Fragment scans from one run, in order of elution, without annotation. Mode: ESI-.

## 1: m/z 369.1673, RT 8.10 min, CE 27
M/Z | RelativeIntensity
:-: | :-:
148.0486 | 20
169.9699 | 12
176.9869 | 11
182.9810 | 12
204.9897 | 10
210.1458 | 20
211.9782 | 15
233.0442 | 6
247.0132 | 5
266.9816 | 20
280.9659 | 17
292.9850 | 5
299.0000 | 5
302.9740 | 19
304.9721 | 10
305.9834 | 6
313.1317 | 8
328.9809 | 7
352.9760 | 9
369.1666 | 999

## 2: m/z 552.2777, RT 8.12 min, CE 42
M/Z | RelativeIntensity
:-: | :-:
152.9923 | 56
168.0379 | 88
198.9929 | 30
224.0627 | 156
242.0746 | 53
271.2184 | 57
277.2103 | 999
278.2147 | 260
279.2264 | 554
280.2065 | 69
280.2281 | 62
281.2427 | 38
390.9725 | 93

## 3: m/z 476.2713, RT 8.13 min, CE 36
M/Z | RelativeIntensity
:-: | :-:
152.9907 | 64
168.0390 | 60
224.0632 | 77
253.2109 | 999
254.2151 | 183
255.2236 | 55
279.2273 | 501
280.2263 | 87

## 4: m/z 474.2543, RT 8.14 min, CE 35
M/Z | RelativeIntensity
:-: | :-:
121.9945 | 35
140.0074 | 158
152.9909 | 65
196.0324 | 153
224.0645 | 136
251.1977 | 98
253.2114 | 992
266.9841 | 35
277.2104 | 429
278.2157 | 204
279.2264 | 999
280.2274 | 222
290.9847 | 39
366.9797 | 33
376.9771 | 46
414.9719 | 36

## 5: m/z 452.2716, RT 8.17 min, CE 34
M/Z | RelativeIntensity
:-: | :-:
224.0638 | 77
227.1967 | 999
228.1967 | 121

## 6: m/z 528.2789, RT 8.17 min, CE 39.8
M/Z | RelativeIntensity
:-: | :-:
168.0391 | 35
224.0626 | 65
253.2118 | 999
254.2143 | 167
255.2250 | 49

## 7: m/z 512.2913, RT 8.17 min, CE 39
M/Z | RelativeIntensity
:-: | :-:
168.0356 | 43
224.0543 | 50
227.1969 | 999
228.1980 | 111
241.2106 | 52
266.9465 | 31
340.9718 | 32

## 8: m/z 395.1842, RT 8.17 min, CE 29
M/Z | RelativeIntensity
:-: | :-:
108.9842 | 54
140.9950 | 45
142.9639 | 68
268.9616 | 57
268.9787 | 41
286.9615 | 48
290.9801 | 65
296.9983 | 43
301.9922 | 40
304.9661 | 53
309.1456 | 40
316.9570 | 76
323.0104 | 44
326.9730 | 50
328.9840 | 56
334.9863 | 52
350.9771 | 39
354.9683 | 43
356.9915 | 52
374.9775 | 59
375.0018 | 39
395.1816 | 999

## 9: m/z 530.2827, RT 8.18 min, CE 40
M/Z | RelativeIntensity
:-: | :-:
152.9930 | 40
224.0630 | 77
253.2113 | 999
254.2141 | 236
255.2247 | 319
256.2141 | 30
256.2293 | 80
279.2276 | 32

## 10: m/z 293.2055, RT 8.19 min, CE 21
M/Z | RelativeIntensity
:-: | :-:
116.9926 | 351
158.9919 | 664
168.0386 | 391
183.0106 | 999
188.9969 | 497
190.9748 | 342
194.1613 | 578
195.1117 | 484
204.9856 | 568
205.0001 | 593
214.9848 | 733
216.0685 | 426
216.9855 | 371
237.0802 | 563
246.9930 | 343
250.9876 | 679
251.2027 | 554
252.9760 | 775
254.9637 | 410
256.9651 | 709
266.9815 | 604
274.9815 | 728

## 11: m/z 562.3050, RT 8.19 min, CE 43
M/Z | RelativeIntensity
:-: | :-:
152.9919 | 49
168.0390 | 72
224.0643 | 187
242.0489 | 34
242.0753 | 42
277.2116 | 612
278.2104 | 99
279.2266 | 999
280.2311 | 215
292.9806 | 31
308.9931 | 38
310.9714 | 34
360.9923 | 31
380.9749 | 30

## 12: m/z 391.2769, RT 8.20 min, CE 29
M/Z | RelativeIntensity
:-: | :-:
178.9913 | 43
192.9808 | 55
240.9841 | 45
271.2000 | 96
283.1843 | 38
283.2014 | 78
285.1838 | 40
301.2140 | 86
301.9761 | 40
302.2130 | 40
302.9782 | 69
303.9835 | 37
304.9503 | 36
306.9726 | 60
314.9745 | 48
315.2309 | 42
334.9858 | 50
352.9683 | 57
354.9815 | 53
372.9784 | 41
373.0024 | 40
391.2783 | 999

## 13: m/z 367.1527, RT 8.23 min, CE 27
M/Z | RelativeIntensity
:-: | :-:
126.8713 | 42
138.9561 | 14
139.8853 | 17
181.0283 | 28
199.0068 | 21
242.9865 | 16
266.0439 | 27
266.9782 | 25
290.9447 | 12
309.0048 | 11
316.9635 | 14
328.9512 | 24
329.7170 | 11
330.9896 | 60
340.9452 | 18
346.9328 | 15
346.9711 | 20
347.0027 | 13
347.9568 | 22
350.9721 | 30
354.1444 | 21
367.1494 | 999

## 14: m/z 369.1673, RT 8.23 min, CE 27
M/Z | RelativeIntensity
:-: | :-:
100.9564 | 11
108.9869 | 14
214.9796 | 8
218.9845 | 9
219.9760 | 13
228.9725 | 15
232.9973 | 15
242.9872 | 12
255.9846 | 8
260.9476 | 10
270.9754 | 8
274.9899 | 22
288.9819 | 15
290.9877 | 9
291.2599 | 13
304.9776 | 22
311.0096 | 12
312.9918 | 14
313.9576 | 11
328.9608 | 17
352.9780 | 8
369.1667 | 999

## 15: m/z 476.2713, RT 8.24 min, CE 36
M/Z | RelativeIntensity
:-: | :-:
140.0077 | 93
168.0388 | 41
196.0332 | 50
224.0627 | 116
253.2109 | 999
254.2146 | 201
255.2221 | 37
279.2269 | 728
280.2301 | 151
443.2736 | 31

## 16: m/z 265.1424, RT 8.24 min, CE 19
M/Z | RelativeIntensity
:-: | :-:
118.9785 | 21
130.9891 | 16
140.9908 | 21
153.9926 | 22
161.0532 | 17
165.8535 | 36
170.8645 | 29
179.0320 | 17
186.8436 | 49
190.9885 | 49
191.9963 | 28
192.9044 | 18
211.8514 | 27
216.9374 | 12
216.9864 | 27
222.8929 | 26
240.9830 | 24
244.9587 | 15
244.9833 | 16
245.9816 | 25
246.9930 | 15
265.1425 | 999

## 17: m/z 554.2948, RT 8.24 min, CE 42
M/Z | RelativeIntensity
:-: | :-:
168.0383 | 43
224.0635 | 97
271.2226 | 33
277.2107 | 52
279.2267 | 999
280.2305 | 193

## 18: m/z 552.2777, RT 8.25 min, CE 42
M/Z | RelativeIntensity
:-: | :-:
152.9928 | 49
168.0400 | 70
224.0632 | 137
242.0714 | 39
277.2109 | 414
278.2125 | 89
279.2271 | 999
280.2290 | 193

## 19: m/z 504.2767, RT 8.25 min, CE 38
M/Z | RelativeIntensity
:-: | :-:
152.9901 | 86
168.0413 | 58
224.0637 | 201
227.1963 | 999
228.1695 | 45
228.1995 | 186
229.2029 | 49
242.0601 | 35
279.2267 | 930
280.2292 | 207
281.2393 | 39
340.9719 | 39

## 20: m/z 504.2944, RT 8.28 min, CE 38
M/Z | RelativeIntensity
:-: | :-:
152.9928 | 62
168.0363 | 63
224.0641 | 105
227.1951 | 432
228.2015 | 96
229.2028 | 50
279.2265 | 999
280.2313 | 333
281.2306 | 38

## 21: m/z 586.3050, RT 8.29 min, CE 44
M/Z | RelativeIntensity
:-: | :-:
152.9918 | 258
154.8924 | 133
163.0126 | 151
166.0803 | 165
168.0224 | 184
168.0395 | 348
182.1212 | 188
224.0647 | 999
225.0689 | 153
241.2048 | 135
242.0740 | 217
257.2171 | 163
259.2366 | 408
301.2111 | 566
302.2149 | 215
302.9807 | 292
303.2013 | 381
303.2267 | 755
320.9875 | 189
342.9798 | 145
346.9778 | 130
390.9750 | 173

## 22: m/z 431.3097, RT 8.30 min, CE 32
M/Z | RelativeIntensity
:-: | :-:
129.0868 | 33
152.9913 | 54
266.9796 | 38
268.0078 | 34
279.9863 | 39
331.2213 | 999
332.2247 | 345
352.9764 | 48
367.1517 | 40
392.9654 | 33
431.3046 | 101

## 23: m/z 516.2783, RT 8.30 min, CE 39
M/Z | RelativeIntensity
:-: | :-:
224.0646 | 83
241.2121 | 999
242.2142 | 140

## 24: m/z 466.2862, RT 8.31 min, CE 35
M/Z | RelativeIntensity
:-: | :-:
168.0390 | 99
223.0133 | 34
224.0644 | 108
225.2180 | 59
241.2117 | 999
242.2106 | 183
242.9783 | 43
278.9726 | 43
290.9829 | 31
302.9773 | 34
331.2209 | 400
332.2237 | 44
340.9792 | 36
367.9905 | 33
380.9728 | 37
431.3022 | 35

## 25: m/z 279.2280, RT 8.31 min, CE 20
M/Z | RelativeIntensity
:-: | :-:
136.9725 | 74
140.9912 | 76
141.8641 | 74
147.0035 | 90
148.8925 | 82
154.9936 | 91
172.9944 | 62
183.0044 | 61
184.9632 | 71
201.8121 | 79
204.9848 | 157
208.9975 | 61
211.8719 | 81
216.9806 | 116
218.9847 | 127
219.0009 | 61
222.9970 | 95
232.9783 | 133
240.9795 | 251
260.9966 | 122
262.9832 | 71
279.2244 | 999

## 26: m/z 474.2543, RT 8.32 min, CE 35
M/Z | RelativeIntensity
:-: | :-:
140.0079 | 76
152.9907 | 34
196.0321 | 100
253.2114 | 289
277.2124 | 39
279.2273 | 999
280.2301 | 233

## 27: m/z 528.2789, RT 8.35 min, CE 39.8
M/Z | RelativeIntensity
:-: | :-:
168.0380 | 47
224.0644 | 124
242.0745 | 43
253.2121 | 999
254.2150 | 174
255.2274 | 229
256.2271 | 40

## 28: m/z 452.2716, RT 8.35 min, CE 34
M/Z | RelativeIntensity
:-: | :-:
140.0058 | 55
152.9910 | 44
168.0258 | 53
224.0640 | 98
227.1967 | 999
228.2000 | 133
255.2269 | 310
256.2303 | 81

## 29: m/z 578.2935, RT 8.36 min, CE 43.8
M/Z | RelativeIntensity
:-: | :-:
112.9825 | 402
135.0439 | 57
152.9938 | 128
168.0395 | 176
177.0858 | 50
191.1074 | 47
205.1806 | 85
224.0634 | 420
225.0046 | 62
231.2073 | 57
242.0748 | 193
257.2217 | 48
259.2364 | 142
266.9835 | 47
301.2022 | 82
303.2256 | 999
304.2281 | 269
346.9954 | 40
373.9864 | 48
376.9674 | 59
396.9660 | 47
427.9665 | 42

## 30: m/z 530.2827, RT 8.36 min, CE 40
M/Z | RelativeIntensity
:-: | :-:
152.9921 | 37
168.0397 | 50
224.0630 | 136
253.2114 | 749
254.2141 | 186
255.2270 | 999
256.2280 | 151

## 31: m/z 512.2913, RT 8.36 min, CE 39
M/Z | RelativeIntensity
:-: | :-:
152.9905 | 39
168.0386 | 77
224.0597 | 103
227.1966 | 999
228.1969 | 197
241.2107 | 390

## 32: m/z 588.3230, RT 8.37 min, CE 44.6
M/Z | RelativeIntensity
:-: | :-:
112.9779 | 92
124.0728 | 64
141.0493 | 57
150.0979 | 62
152.9923 | 209
168.0387 | 351
183.0617 | 97
205.1901 | 152
224.0625 | 367
225.0163 | 61
242.0755 | 151
244.0800 | 60
255.2143 | 88
259.2345 | 161
285.2180 | 92
303.2266 | 999
304.2295 | 313
305.2358 | 137
337.0436 | 56
376.9807 | 58
424.9077 | 75
472.9610 | 75

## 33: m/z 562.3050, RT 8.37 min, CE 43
M/Z | RelativeIntensity
:-: | :-:
152.9909 | 31
168.0376 | 44
224.0646 | 97
277.2122 | 56
279.2274 | 999
280.2307 | 184

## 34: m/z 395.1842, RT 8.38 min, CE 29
M/Z | RelativeIntensity
:-: | :-:
118.9888 | 109
120.0068 | 72
131.0796 | 65
141.8648 | 77
141.8773 | 89
223.8563 | 89
246.9900 | 76
248.0005 | 70
274.9621 | 92
290.9766 | 76
297.9654 | 70
306.9715 | 67
325.2008 | 69
336.9773 | 68
338.9550 | 79
350.9824 | 87
356.9704 | 90
356.9856 | 104
368.9650 | 92
376.9821 | 79
378.9785 | 187
395.1805 | 999

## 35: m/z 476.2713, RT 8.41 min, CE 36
M/Z | RelativeIntensity
:-: | :-:
140.0093 | 103
152.9895 | 41
168.0383 | 56
196.0311 | 96
224.0674 | 33
253.2117 | 569
254.2140 | 148
255.2262 | 123
279.2267 | 999
280.2279 | 186

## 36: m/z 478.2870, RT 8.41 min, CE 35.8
M/Z | RelativeIntensity
:-: | :-:
152.9889 | 53
224.0647 | 150
242.0757 | 37
253.2118 | 999
254.2145 | 173
255.1826 | 41
255.2274 | 499
256.2283 | 105
279.2279 | 45
281.2343 | 59

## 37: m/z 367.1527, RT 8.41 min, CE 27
M/Z | RelativeIntensity
:-: | :-:
159.8138 | 15
170.8078 | 53
212.9947 | 34
216.9778 | 20
238.9869 | 45
274.2126 | 127
276.2397 | 21
282.9699 | 21
284.9711 | 30
288.9775 | 53
289.9794 | 35
298.1097 | 33
303.9789 | 48
308.9861 | 42
310.9911 | 24
316.9811 | 25
325.2070 | 39
327.2190 | 32
328.9755 | 31
348.9801 | 52
350.9900 | 30
367.1504 | 999

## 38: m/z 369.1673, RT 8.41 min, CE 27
M/Z | RelativeIntensity
:-: | :-:
157.0046 | 21
165.1976 | 12
176.9879 | 10
194.9798 | 15
206.9803 | 20
207.9818 | 11
222.9865 | 10
251.2356 | 12
266.9662 | 23
267.0804 | 12
268.9976 | 16
288.9832 | 26
292.9795 | 11
310.9676 | 11
311.2497 | 42
313.1690 | 17
318.9753 | 25
330.9954 | 13
340.9582 | 20
341.9747 | 14
352.9630 | 16
369.1653 | 999

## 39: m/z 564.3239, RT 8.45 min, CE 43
M/Z | RelativeIntensity
:-: | :-:
152.9916 | 40
168.0390 | 44
224.0647 | 55
279.2279 | 999
280.2317 | 198

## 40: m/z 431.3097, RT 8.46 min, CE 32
M/Z | RelativeIntensity
:-: | :-:
129.0865 | 48
152.9916 | 75
331.2219 | 999
331.2621 | 39
332.2241 | 363
333.2298 | 34
392.9630 | 36
414.9714 | 34
431.3033 | 51

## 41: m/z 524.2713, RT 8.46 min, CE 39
M/Z | RelativeIntensity
:-: | :-:
134.9830 | 31
140.0075 | 126
152.9921 | 50
161.1274 | 35
168.0195 | 52
168.0387 | 164
196.0327 | 62
224.0638 | 263
241.2109 | 680
242.2145 | 104
253.2113 | 999
301.2126 | 35
303.2278 | 149

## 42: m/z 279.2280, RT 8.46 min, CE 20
M/Z | RelativeIntensity
:-: | :-:
120.0537 | 38
129.0146 | 26
130.9841 | 76
141.1195 | 64
145.0259 | 25
148.9770 | 30
168.9831 | 32
190.9894 | 99
192.9866 | 53
201.1286 | 41
202.9881 | 30
204.1042 | 88
204.9848 | 57
212.9626 | 36
212.9931 | 35
216.9864 | 52
230.9957 | 46
238.9676 | 36
254.9693 | 67
258.9951 | 61
262.9878 | 37
279.2270 | 999

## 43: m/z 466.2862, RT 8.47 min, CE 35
M/Z | RelativeIntensity
:-: | :-:
115.0019 | 33
129.0864 | 36
152.9925 | 92
224.0615 | 91
241.2125 | 999
242.2150 | 123
331.2216 | 506
332.2252 | 97
428.9683 | 46
429.2969 | 35
431.3138 | 91
446.9783 | 36

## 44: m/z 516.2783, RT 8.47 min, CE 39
M/Z | RelativeIntensity
:-: | :-:
168.0388 | 53
224.0643 | 129
241.2118 | 999
242.2156 | 166

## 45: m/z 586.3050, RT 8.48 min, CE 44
M/Z | RelativeIntensity
:-: | :-:
152.9910 | 196
168.0368 | 302
224.0641 | 431
242.0737 | 91
257.2224 | 56
259.2370 | 133
301.2115 | 82
303.2265 | 999
304.2293 | 283
352.9751 | 32
402.9728 | 40

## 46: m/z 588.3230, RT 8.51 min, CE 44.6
M/Z | RelativeIntensity
:-: | :-:
152.9934 | 118
168.0383 | 180
204.9762 | 30
224.0629 | 294
225.0504 | 32
231.2060 | 45
242.0779 | 166
259.2377 | 92
285.2179 | 36
287.1971 | 49
303.1801 | 46
303.2286 | 999
304.2309 | 240
305.2402 | 63
328.0125 | 41
331.9719 | 43
342.9677 | 50
347.0478 | 44
412.9623 | 74
432.9332 | 32

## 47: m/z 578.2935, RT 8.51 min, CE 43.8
M/Z | RelativeIntensity
:-: | :-:
134.9794 | 51
140.0832 | 56
152.9894 | 166
164.0632 | 40
168.0386 | 174
169.0413 | 63
177.0858 | 90
191.1587 | 34
205.1940 | 67
219.1330 | 44
224.0650 | 435
225.0682 | 50
242.0752 | 167
243.0797 | 53
259.2180 | 32
259.2366 | 38
260.2410 | 66
285.2185 | 43
303.2279 | 999
304.2301 | 260
411.9469 | 52

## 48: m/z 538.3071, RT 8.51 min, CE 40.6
M/Z | RelativeIntensity
:-: | :-:
168.0391 | 33
224.0640 | 62
253.2118 | 231
254.2130 | 57
255.2276 | 999
256.2306 | 188

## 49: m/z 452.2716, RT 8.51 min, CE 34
M/Z | RelativeIntensity
:-: | :-:
140.0058 | 74
196.0339 | 71
227.1969 | 157
255.2273 | 999
256.2308 | 160

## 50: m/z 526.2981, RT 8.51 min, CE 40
M/Z | RelativeIntensity
:-: | :-:
152.9910 | 73
168.0389 | 120
224.0645 | 232
241.2118 | 258
242.0755 | 62
242.2145 | 61
253.2114 | 925
254.2140 | 138
255.2269 | 999
303.2277 | 186
304.2307 | 43

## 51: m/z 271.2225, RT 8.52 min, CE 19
M/Z | RelativeIntensity
:-: | :-:
117.9921 | 91
148.9944 | 38
154.9914 | 61
163.0063 | 49
167.8672 | 178
176.9903 | 71
178.9579 | 34
189.0117 | 72
204.9852 | 77
206.0080 | 54
209.1183 | 42
214.9957 | 95
223.2010 | 69
224.9928 | 42
225.2177 | 823
226.2199 | 477
229.0024 | 41
250.9694 | 166
250.9876 | 67
252.9774 | 105
253.2098 | 77
271.2233 | 999

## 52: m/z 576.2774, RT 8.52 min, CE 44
M/Z | RelativeIntensity
:-: | :-:
152.9919 | 118
168.0387 | 190
205.1915 | 62
224.0636 | 374
225.0664 | 40
242.0740 | 94
259.2359 | 117
301.2099 | 55
303.2263 | 999
304.2305 | 236

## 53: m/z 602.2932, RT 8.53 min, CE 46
M/Z | RelativeIntensity
:-: | :-:
107.0845 | 149
125.8635 | 130
152.9939 | 508
153.0725 | 158
160.8369 | 169
164.9922 | 164
168.0385 | 829
206.9661 | 149
224.0635 | 999
242.0742 | 259
272.9910 | 145
285.0014 | 150
298.0627 | 136
306.9884 | 147
308.9873 | 202
327.2268 | 362
328.9847 | 176
338.0210 | 154
340.9756 | 185
360.9827 | 207
412.0099 | 134
446.9636 | 161

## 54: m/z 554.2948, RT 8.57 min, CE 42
M/Z | RelativeIntensity
:-: | :-:
152.9914 | 30
224.0644 | 62
279.2291 | 999
280.2320 | 191

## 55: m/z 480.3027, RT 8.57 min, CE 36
M/Z | RelativeIntensity
:-: | :-:
168.0380 | 49
224.0615 | 58
255.2284 | 999
256.2324 | 180

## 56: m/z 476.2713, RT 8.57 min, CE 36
M/Z | RelativeIntensity
:-: | :-:
140.0076 | 50
152.9914 | 42
196.0343 | 72
224.0652 | 65
253.2120 | 135
254.2143 | 37
255.2279 | 460
279.2282 | 999
280.2307 | 189
281.2396 | 53
282.2438 | 35

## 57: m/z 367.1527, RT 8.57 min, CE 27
M/Z | RelativeIntensity
:-: | :-:
110.9894 | 55
121.0227 | 32
145.0553 | 28
160.0778 | 22
184.9742 | 31
246.0202 | 31
256.1605 | 32
271.0058 | 35
291.2183 | 21
296.9751 | 58
299.9643 | 51
306.0192 | 35
306.9762 | 26
308.9875 | 42
310.9483 | 55
318.9754 | 27
328.9704 | 33
330.9828 | 25
347.9857 | 29
349.0750 | 21
357.0437 | 49
367.1519 | 999

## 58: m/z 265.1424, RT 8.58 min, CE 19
M/Z | RelativeIntensity
:-: | :-:
139.0159 | 19
170.9765 | 19
175.1032 | 62
179.8015 | 14
181.0925 | 8
185.8323 | 12
186.9975 | 6
199.8356 | 39
216.9828 | 31
220.9824 | 46
226.9887 | 40
228.9745 | 29
244.9723 | 7
244.9996 | 27
265.1422 | 999

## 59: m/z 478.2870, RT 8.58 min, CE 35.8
M/Z | RelativeIntensity
:-: | :-:
168.0392 | 41
224.0634 | 68
253.2111 | 79
255.2279 | 999
256.2313 | 169
281.2393 | 42

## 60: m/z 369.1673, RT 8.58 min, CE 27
M/Z | RelativeIntensity
:-: | :-:
121.1191 | 21
130.0854 | 40
144.9845 | 29
154.8741 | 16
173.0207 | 18
214.9868 | 18
248.9696 | 30
251.0087 | 21
254.9804 | 18
267.0752 | 24
273.0137 | 16
284.9910 | 27
292.9795 | 15
297.2325 | 24
303.0367 | 18
313.2056 | 14
322.9746 | 32
324.9667 | 16
327.0228 | 17
328.9964 | 30
341.0031 | 16
369.1671 | 999

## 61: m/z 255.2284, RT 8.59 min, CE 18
M/Z | RelativeIntensity
:-: | :-:
110.9966 | 23
115.0430 | 60
122.9996 | 43
135.0061 | 38
157.0047 | 33
172.9990 | 16
178.9947 | 19
182.9796 | 15
192.9818 | 38
196.9980 | 45
201.8313 | 101
203.8278 | 16
211.1999 | 79
212.9778 | 13
214.9832 | 61
216.9759 | 36
217.0244 | 43
219.8260 | 35
222.9397 | 30
226.0544 | 7
238.9878 | 33
255.2272 | 999

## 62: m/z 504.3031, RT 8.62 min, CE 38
M/Z | RelativeIntensity
:-: | :-:
168.0381 | 38
224.0643 | 84
279.2281 | 999
280.2300 | 164

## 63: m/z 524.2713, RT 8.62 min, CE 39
M/Z | RelativeIntensity
:-: | :-:
112.9822 | 136
121.9984 | 110
140.0068 | 360
152.9923 | 408
168.0406 | 123
175.1445 | 90
177.1507 | 80
196.0316 | 365
214.0426 | 172
224.0639 | 365
241.2124 | 999
242.0724 | 172
242.2183 | 292
253.2120 | 713
256.2278 | 79
283.2418 | 75
284.2418 | 91
303.2292 | 381
327.2243 | 79
329.2331 | 123
337.0107 | 76
426.9693 | 75

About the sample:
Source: Homo sapiens
Instrument: Agilent 6550 QTOF
Clinical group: unexplained infertility
Material: follicular fluid
Method: RPLC negative mode
This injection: fertility status: UI; sample source: Follicular fluid
Project: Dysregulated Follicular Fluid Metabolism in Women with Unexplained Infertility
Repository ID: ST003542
